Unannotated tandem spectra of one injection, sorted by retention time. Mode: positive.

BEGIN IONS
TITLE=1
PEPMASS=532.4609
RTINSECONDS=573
55.019 14
89.010 10
115.026 10
143.019 100
161.031 10
170.809 7
329.222 17
519.313 7
END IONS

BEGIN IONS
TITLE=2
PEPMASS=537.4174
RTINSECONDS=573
53.971 4
143.023 7
147.066 11
281.061 15
282.066 7
282.285 11
329.222 7
415.049 7
416.060 7
537.423 100
END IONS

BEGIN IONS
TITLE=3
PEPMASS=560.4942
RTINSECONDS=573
46.067 80
97.869 20
105.944 20
156.065 20
164.210 20
167.888 20
217.005 20
218.829 20
233.080 20
537.426 100
END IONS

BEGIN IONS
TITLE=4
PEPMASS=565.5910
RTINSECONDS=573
92.039 50
147.006 50
161.054 50
187.083 50
197.838 50
242.916 50
245.125 50
255.789 50
299.318 100
529.845 100
END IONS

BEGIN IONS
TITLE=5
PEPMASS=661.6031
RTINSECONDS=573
49.065 25
57.054 25
65.909 25
133.059 25
163.007 50
180.998 25
200.074 25
206.931 25
615.449 50
661.608 100
END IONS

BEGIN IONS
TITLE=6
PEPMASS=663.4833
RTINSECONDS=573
341.253 10
342.654 10
428.059 20
480.419 10
495.284 20
524.080 15
542.078 10
551.345 65
607.405 100
663.489 64
END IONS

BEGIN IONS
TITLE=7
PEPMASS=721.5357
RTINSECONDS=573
59.060 40
184.919 20
186.108 20
199.104 20
211.012 20
233.933 20
495.287 40
551.371 40
607.418 100
663.482 100
END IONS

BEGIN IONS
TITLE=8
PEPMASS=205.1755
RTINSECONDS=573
60.084 21
82.069 27
84.078 21
100.081 27
118.071 21
128.073 37
130.133 21
134.100 100
146.065 27
162.131 46
END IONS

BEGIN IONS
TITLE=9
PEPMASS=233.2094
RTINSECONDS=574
44.074 30
46.064 30
70.067 46
119.879 30
128.073 30
132.083 30
134.104 46
162.135 60
164.915 30
190.162 100
END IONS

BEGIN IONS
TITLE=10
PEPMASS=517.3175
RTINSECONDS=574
89.881 7
150.110 7
241.955 4
243.089 7
243.918 4
244.041 7
275.302 7
276.733 4
279.816 4
517.317 100
END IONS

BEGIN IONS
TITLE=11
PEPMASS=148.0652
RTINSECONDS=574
41.041 5
56.051 41
57.054 11
58.065 8
64.929 15
74.010 8
84.046 100
85.087 79
106.908 43
132.085 8
END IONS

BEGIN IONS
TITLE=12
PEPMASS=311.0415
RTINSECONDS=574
46.064 43
56.074 21
58.075 43
78.988 21
84.044 21
95.964 21
100.074 21
128.080 43
223.987 100
240.947 33
END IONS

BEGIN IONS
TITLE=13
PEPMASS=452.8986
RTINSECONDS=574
187.054 19
225.131 19
253.132 19
279.959 19
338.897 100
341.281 19
356.917 29
373.159 19
391.161 19
398.468 19
END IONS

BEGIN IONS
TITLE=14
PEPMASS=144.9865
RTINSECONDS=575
60.989 6
62.929 100
103.956 14
131.966 7
END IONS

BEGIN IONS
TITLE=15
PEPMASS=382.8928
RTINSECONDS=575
62.929 100
128.975 50
129.103 50
131.073 50
141.026 50
182.086 100
183.085 100
249.958 100
269.028 100
364.887 100
END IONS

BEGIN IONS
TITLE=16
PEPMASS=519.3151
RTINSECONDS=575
50.012 9
54.014 9
57.068 9
96.936 9
115.014 9
119.993 9
120.893 9
353.696 18
422.931 18
519.317 100
END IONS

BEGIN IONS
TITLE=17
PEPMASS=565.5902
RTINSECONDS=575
232.756 67
260.855 67
299.331 67
309.326 67
310.320 67
327.350 100
388.688 67
408.291 67
437.106 67
565.583 100
END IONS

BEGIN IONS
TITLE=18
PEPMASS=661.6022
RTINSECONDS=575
181.228 6
184.068 6
255.825 11
429.491 11
435.002 11
538.769 11
592.356 11
626.847 17
642.154 11
661.601 100
END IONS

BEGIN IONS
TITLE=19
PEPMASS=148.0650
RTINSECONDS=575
41.041 18
56.051 38
57.056 18
64.927 12
71.983 6
84.047 100
85.090 30
102.056 6
103.031 6
106.911 24
END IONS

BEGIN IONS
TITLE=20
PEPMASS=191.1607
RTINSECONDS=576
44.035 10
59.051 10
70.042 10
85.076 10
105.003 10
108.905 83
116.053 10
118.066 19
132.085 29
148.116 100
END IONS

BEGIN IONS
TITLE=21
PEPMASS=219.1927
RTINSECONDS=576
54.079 33
65.985 33
79.874 33
82.076 33
89.938 33
112.034 33
118.926 33
133.095 33
137.016 33
176.141 100
END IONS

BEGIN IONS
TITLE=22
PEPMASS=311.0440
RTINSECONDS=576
46.067 80
99.068 40
119.863 40
128.075 60
153.025 40
180.071 40
209.128 40
223.985 100
240.949 60
248.109 40
END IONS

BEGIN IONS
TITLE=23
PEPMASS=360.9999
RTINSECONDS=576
110.128 50
110.988 50
125.000 50
128.032 50
134.131 50
136.913 50
140.145 50
146.060 100
308.251 100
348.010 100
END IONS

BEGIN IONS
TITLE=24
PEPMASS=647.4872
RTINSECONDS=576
68.979 4
175.837 2
176.793 2
185.780 2
188.198 2
333.822 4
354.670 4
441.306 4
629.799 4
647.489 100
END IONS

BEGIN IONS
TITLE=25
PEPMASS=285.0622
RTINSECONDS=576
63.000 33
81.069 33
136.065 86
137.067 86
152.041 52
164.936 52
223.979 52
241.084 52
253.081 52
268.100 100
END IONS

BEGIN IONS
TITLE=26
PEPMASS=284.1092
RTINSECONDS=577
46.070 18
71.016 18
73.030 36
114.066 18
136.065 100
152.062 27
164.114 18
186.119 18
189.144 18
250.129 18
END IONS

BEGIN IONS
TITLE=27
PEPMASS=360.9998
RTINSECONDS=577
103.944 100
117.112 52
118.958 52
122.102 52
123.052 52
151.081 100
208.931 100
239.039 100
296.091 100
345.804 100
END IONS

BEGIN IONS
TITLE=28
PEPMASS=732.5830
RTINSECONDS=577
114.932 40
447.834 40
454.394 40
508.786 40
540.855 40
541.342 40
560.334 40
600.108 40
634.810 40
732.575 100
END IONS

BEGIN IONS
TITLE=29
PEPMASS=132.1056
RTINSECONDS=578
41.040 53
42.036 21
43.055 42
44.051 73
56.052 21
57.059 32
58.068 21
62.931 100
69.070 72
86.098 68
END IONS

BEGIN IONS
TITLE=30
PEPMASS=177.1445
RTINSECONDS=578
70.067 11
77.042 7
80.051 7
106.069 7
108.907 11
119.079 7
134.101 100
135.108 7
171.086 7
END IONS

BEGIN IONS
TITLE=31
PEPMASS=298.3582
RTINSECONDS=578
60.014 15
70.067 15
84.052 30
124.092 30
131.065 30
136.064 100
193.113 44
239.120 59
263.205 30
298.361 44
END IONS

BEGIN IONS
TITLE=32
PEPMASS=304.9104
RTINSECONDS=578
64.958 67
110.072 67
112.086 100
150.060 67
184.078 67
185.090 100
199.092 67
207.064 67
223.773 67
270.099 100
END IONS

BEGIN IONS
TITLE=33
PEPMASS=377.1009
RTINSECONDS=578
49.930 100
103.936 100
111.106 100
121.129 50
122.922 50
135.946 50
141.982 50
143.945 50
144.945 50
257.085 100
END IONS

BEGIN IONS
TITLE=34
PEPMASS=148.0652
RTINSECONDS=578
41.038 8
56.050 22
57.054 5
64.928 8
84.046 100
85.086 26
106.907 19
END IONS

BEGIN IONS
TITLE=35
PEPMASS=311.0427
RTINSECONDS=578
46.064 16
57.070 24
58.074 16
100.078 16
128.077 24
130.050 16
150.105 16
153.071 16
181.079 24
223.979 100
END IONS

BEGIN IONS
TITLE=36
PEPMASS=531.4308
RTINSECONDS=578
57.071 67
71.087 67
105.002 100
127.096 67
140.055 67
143.009 33
182.855 67
184.089 67
321.856 67
355.001 67
END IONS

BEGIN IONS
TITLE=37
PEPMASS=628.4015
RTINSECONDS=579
185.780 25
189.105 25
190.971 25
198.133 25
201.858 25
205.804 25
267.282 50
464.822 50
513.498 50
628.400 100
END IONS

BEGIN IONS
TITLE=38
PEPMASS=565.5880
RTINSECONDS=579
101.000 13
105.013 13
178.056 20
281.309 33
282.288 25
299.313 53
309.340 35
310.325 38
327.358 53
565.589 100
END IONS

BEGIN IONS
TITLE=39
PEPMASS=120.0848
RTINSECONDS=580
42.930 43
45.970 50
56.049 100
57.035 50
58.068 50
59.074 50
74.068 50
77.040 100
102.092 100
111.888 50
END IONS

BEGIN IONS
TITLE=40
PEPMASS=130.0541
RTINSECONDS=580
41.041 60
43.017 20
55.055 20
56.052 60
57.071 40
69.061 20
70.067 60
77.035 20
84.047 100
114.096 20
END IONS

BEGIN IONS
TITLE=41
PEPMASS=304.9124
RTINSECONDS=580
58.069 50
69.977 50
83.062 50
94.048 50
94.874 50
110.073 50
112.090 50
131.933 50
134.994 50
150.060 100
END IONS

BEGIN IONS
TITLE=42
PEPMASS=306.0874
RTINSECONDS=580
73.065 33
76.041 67
84.044 67
131.044 33
131.941 33
168.006 33
169.088 33
177.034 100
186.027 67
268.070 67
END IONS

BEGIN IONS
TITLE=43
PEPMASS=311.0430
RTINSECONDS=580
46.065 50
47.923 50
78.015 50
100.084 50
102.049 50
121.092 50
128.086 50
129.987 50
223.992 100
265.215 100
END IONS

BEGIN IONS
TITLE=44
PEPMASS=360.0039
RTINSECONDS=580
218.006 100
220.015 100
225.842 100
238.152 86
239.940 86
240.129 100
298.793 100
307.849 100
311.792 100
346.366 100
END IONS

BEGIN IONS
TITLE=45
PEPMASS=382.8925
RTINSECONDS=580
42.053 100
61.964 100
106.953 100
225.163 100
233.269 100
248.162 100
265.726 100
283.155 100
283.822 100
364.879 100
END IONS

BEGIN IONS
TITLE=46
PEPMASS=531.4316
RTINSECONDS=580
85.100 100
113.069 50
114.925 50
134.845 50
184.072 50
194.124 50
255.021 50
265.092 50
265.944 50
291.176 50
END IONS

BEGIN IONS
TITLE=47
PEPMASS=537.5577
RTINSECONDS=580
142.994 20
147.069 40
148.005 20
281.054 80
281.304 40
282.068 100
282.297 40
283.070 60
299.311 60
505.122 40
END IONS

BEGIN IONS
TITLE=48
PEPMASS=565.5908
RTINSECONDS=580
57.956 33
62.923 33
115.956 33
168.825 33
197.092 33
213.016 33
282.295 100
299.323 100
537.429 67
565.589 100
END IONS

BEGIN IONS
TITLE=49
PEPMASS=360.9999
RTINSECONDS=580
148.993 50
150.038 50
152.138 50
153.029 50
153.917 50
177.867 100
240.970 100
243.137 100
263.123 100
353.278 100
END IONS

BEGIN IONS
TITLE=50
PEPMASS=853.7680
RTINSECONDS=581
40.919 67
191.806 67
328.721 67
349.390 67
411.934 67
432.025 67
448.675 67
472.855 67
496.491 67
688.001 100
END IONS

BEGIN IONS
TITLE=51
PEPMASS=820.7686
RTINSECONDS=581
49.069 34
92.928 34
163.909 34
168.929 34
196.142 34
236.951 34
275.103 34
521.464 51
549.514 100
575.525 51
END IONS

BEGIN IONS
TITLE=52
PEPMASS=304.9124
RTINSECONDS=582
72.072 100
114.852 100
170.922 100
175.106 100
184.079 100
211.112 100
214.106 100
226.119 100
227.193 100
232.122 100
END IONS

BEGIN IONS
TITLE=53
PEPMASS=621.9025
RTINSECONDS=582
91.890 100
163.943 100
166.017 50
168.862 50
258.884 100
349.811 100
493.908 100
501.920 100
507.901 100
525.931 100
END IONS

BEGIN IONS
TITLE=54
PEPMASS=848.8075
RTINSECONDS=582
111.007 67
180.053 67
221.092 100
249.223 67
295.112 67
351.232 67
435.089 67
523.501 67
549.521 100
575.528 100
END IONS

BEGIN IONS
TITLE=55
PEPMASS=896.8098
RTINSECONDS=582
42.948 67
208.093 67
213.941 67
258.836 67
263.244 67
276.770 67
467.358 67
477.177 67
481.796 67
599.553 100
END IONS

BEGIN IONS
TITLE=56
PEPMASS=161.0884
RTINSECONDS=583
52.018 50
62.016 50
66.035 50
67.044 50
68.057 50
69.071 50
72.083 50
75.105 50
79.031 100
84.091 50
END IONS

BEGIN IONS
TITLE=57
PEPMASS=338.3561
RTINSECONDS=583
43.056 60
46.066 40
57.069 60
69.072 100
72.081 40
81.072 60
83.086 60
88.082 40
97.104 60
135.118 60
END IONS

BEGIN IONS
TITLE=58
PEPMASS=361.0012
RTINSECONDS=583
49.020 100
55.899 50
83.966 50
92.115 50
105.102 50
107.090 50
139.053 100
140.123 50
154.115 50
170.998 50
END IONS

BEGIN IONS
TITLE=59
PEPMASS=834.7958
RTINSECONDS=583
135.077 50
139.042 50
144.026 50
173.112 50
192.172 50
199.961 50
200.874 50
563.538 100
618.258 100
818.265 100
END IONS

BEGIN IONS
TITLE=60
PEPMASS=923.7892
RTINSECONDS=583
203.953 50
210.167 50
221.805 50
229.274 50
230.181 50
247.858 50
248.157 50
259.304 50
266.751 50
303.318 100
END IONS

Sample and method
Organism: Homo sapiens
Mass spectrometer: ABI Sciex 6600 TripleTOF
Genotype: wild type
Material: breast cancer cells
Strain: MCF-7
Run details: chromatography: Reversed phase; ACQUITY UPLC BEH Amide (100 x 2.1mm,1.7um)
Dataset: Untargeted metabolomic profile in control and YEATS4 knockdown MCF-7 cells
